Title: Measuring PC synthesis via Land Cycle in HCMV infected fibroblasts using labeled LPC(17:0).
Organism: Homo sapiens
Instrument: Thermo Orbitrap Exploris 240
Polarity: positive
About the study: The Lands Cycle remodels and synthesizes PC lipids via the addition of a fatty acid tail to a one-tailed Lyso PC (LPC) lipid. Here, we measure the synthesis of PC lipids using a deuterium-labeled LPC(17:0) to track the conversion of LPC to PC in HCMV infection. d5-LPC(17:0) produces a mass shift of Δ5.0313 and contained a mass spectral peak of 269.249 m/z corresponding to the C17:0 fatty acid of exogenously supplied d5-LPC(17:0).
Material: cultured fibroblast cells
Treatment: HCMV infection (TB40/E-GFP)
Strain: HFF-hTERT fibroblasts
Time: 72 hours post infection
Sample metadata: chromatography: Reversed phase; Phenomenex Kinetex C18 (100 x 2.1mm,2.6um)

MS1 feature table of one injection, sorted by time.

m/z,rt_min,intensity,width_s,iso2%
750.5378,7.85,9.5e5,4,-
1159.9292,7.85,6.3e5,18,31
1213.0440,7.85,6.1e5,23,-
822.5985,7.85,5.3e5,9,-
1480.1076,7.85,3.2e5,4,-
587.5398,7.85,2.6e5,4,-
824.6941,7.85,2.6e5,6,-
1456.1061,7.85,2.6e5,5,-
1014.3036,7.85,2.3e5,11,-
489.2249,7.85,2.2e5,9,-
816.5498,7.85,1.9e5,2,-
718.6332,7.85,1.9e5,5,-
685.5933,7.85,1.6e5,6,-
589.4854,7.85,1.5e5,3,-
1505.1167,7.86,1.9e5,7,-
1156.9810,7.86,1.6e5,4,-
466.2583,7.86,1.5e5,2,-
490.4179,7.87,1.6e5,4,-
359.2046,7.88,1.3e5,4,-
630.5572,7.89,3.3e5,17,-
814.5331,7.89,3.3e5,5,-
625.2367,7.89,2.9e5,35,-
928.7600,7.89,1.8e5,7,-
661.5951,7.90,8.8e5,44,-
783.6540,7.90,8.1e5,11,-
1520.1014,7.90,4.9e5,4,-
1475.1241,7.90,4.7e5,3,-
1160.8015,7.90,4.6e5,6,-
728.6036,7.90,3.7e5,38,-
803.6252,7.90,3.6e5,9,-
570.4806,7.90,3.4e5,21,-
1504.1127,7.90,3.0e5,7,-
1544.1031,7.90,2.9e5,4,-
871.6901,7.90,2.9e5,4,-
819.6544,7.90,2.8e5,9,-
548.5036,7.90,1.9e5,8,-
235.1693,7.90,1.8e5,7,-
1356.9090,7.92,9.4e5,4,-
1522.1154,7.92,6.5e5,4,84
821.6700,7.92,5.9e5,9,-
658.5888,7.92,4.9e5,12,-
844.6068,7.92,4.1e5,17,-
1562.1170,7.92,3.9e5,4,-
1527.1340,7.92,2.8e5,3,-
783.6086,7.92,2.0e5,5,-
1538.1131,7.93,1.0e6,4,62
820.6208,7.93,9.7e5,9,-
1267.1001,7.93,8.0e5,6,-
1474.1204,7.93,5.9e5,4,-
805.6382,7.93,4.7e5,13,-
1372.1071,7.93,4.2e5,4,-
968.7010,7.93,3.7e5,6,-
820.5861,7.93,3.6e5,12,-
1536.1086,7.93,3.3e5,5,-
850.6308,7.93,3.1e5,9,-
599.5028,7.93,2.5e5,15,-
668.6941,7.93,2.5e5,9,-
784.5239,7.93,2.4e5,2,-
1365.0523,7.93,2.4e5,4,-
729.6057,7.93,2.3e5,12,-
791.5362,7.93,2.3e5,5,-
1137.8068,7.93,2.2e5,2,-
341.3052,7.93,2.1e5,9,-
634.5410,7.94,9.0e5,21,-
847.6897,7.94,7.9e5,5,-
597.5086,7.94,7.7e5,7,-
734.6052,7.94,7.4e5,6,-
780.6351,7.94,7.4e5,33,-
1122.7874,7.94,5.2e5,5,-
1556.1577,7.94,4.5e5,4,-
872.7340,7.94,3.5e5,4,-
1387.8745,7.94,3.1e5,7,-
700.2527,7.94,2.3e5,6,-
761.6520,7.95,7.8e5,6,-
749.7131,7.95,4.4e5,16,-
714.5878,7.95,4.2e5,10,-
744.6341,7.95,3.6e5,2,-
1293.8791,7.95,3.3e5,3,-
1365.8967,7.95,3.0e5,4,-
784.6208,7.95,2.9e5,15,-
1436.1364,7.95,2.9e5,7,-
697.6171,7.95,2.6e5,4,-
466.2587,7.95,2.2e5,10,-
618.5163,7.95,2.0e5,16,-
608.3952,7.95,1.9e5,5,-
1576.2270,7.96,8.9e5,4,-
827.6354,7.96,7.7e5,17,-
830.6480,7.96,5.2e5,4,-
800.1088,7.96,4.1e5,6,-
826.5725,7.96,3.5e5,8,-
1452.0666,7.96,3.2e5,7,-
1408.1049,7.96,3.0e5,5,-
1581.1639,7.96,2.4e5,5,-
523.4716,7.97,6.2e5,4,-
1557.1647,7.97,5.3e5,5,-
665.6238,7.97,2.0e5,10,-
833.6497,7.98,9.6e5,9,-
558.5091,7.98,6.2e5,4,-
819.5695,7.98,3.3e5,4,-
800.5577,7.99,8.1e5,5,-
